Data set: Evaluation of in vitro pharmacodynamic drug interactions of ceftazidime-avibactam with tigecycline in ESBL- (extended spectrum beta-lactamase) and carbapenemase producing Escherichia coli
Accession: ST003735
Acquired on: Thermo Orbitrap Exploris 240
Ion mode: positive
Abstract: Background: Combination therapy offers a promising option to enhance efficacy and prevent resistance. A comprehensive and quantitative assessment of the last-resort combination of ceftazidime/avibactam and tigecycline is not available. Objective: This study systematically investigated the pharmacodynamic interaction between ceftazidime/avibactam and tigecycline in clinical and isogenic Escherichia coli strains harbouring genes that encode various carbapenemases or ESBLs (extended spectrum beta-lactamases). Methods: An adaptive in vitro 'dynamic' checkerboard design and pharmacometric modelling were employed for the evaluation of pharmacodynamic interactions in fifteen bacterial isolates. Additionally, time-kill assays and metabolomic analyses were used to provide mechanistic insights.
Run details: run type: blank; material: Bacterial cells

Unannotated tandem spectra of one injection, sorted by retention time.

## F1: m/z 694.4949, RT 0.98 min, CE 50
(83.785 19)  (140.669 19)  (170.494 21)  (228.406 100)  (383.534 20)

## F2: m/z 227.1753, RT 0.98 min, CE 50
(59.721 64)  (63.080 65)  (215.419 70)  (227.177 100)

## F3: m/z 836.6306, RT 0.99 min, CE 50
(94.071 27)  (157.713 30)  (161.868 26)  (174.185 100)  (228.426 82)  (452.567 30)

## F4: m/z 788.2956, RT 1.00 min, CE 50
(180.127 82)  (404.660 92)  (622.043 100)  (697.156 81)

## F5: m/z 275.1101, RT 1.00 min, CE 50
(107.486 35)  (114.429 44)  (123.908 42)  (228.417 100)  (273.085 48)

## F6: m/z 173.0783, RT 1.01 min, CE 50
(44.018 82)  (152.844 87)  (159.827 100)  (173.078 87)

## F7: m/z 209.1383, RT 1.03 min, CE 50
(89.857 79)  (103.237 100)  (107.956 75)  (142.872 73)  (188.691 73)  (193.133 75)

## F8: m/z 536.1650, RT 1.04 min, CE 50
(57.539 43)  (59.411 48)  (65.495 40)  (66.830 43)  (70.518 43)  (70.751 43)  (73.047 69)  (122.823 42)  (149.046 43)  (228.401 83)  (228.428 100)  (299.065 46)

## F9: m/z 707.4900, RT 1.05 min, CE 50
(191.225 4)  (228.417 100)  (268.770 4)  (415.675 5)

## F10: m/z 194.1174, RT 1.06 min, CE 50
(65.967 96)  (80.780 100)

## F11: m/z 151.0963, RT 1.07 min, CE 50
(44.433 100)

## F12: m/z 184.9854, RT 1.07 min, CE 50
(47.820 93)  (92.371 100)  (182.857 99)
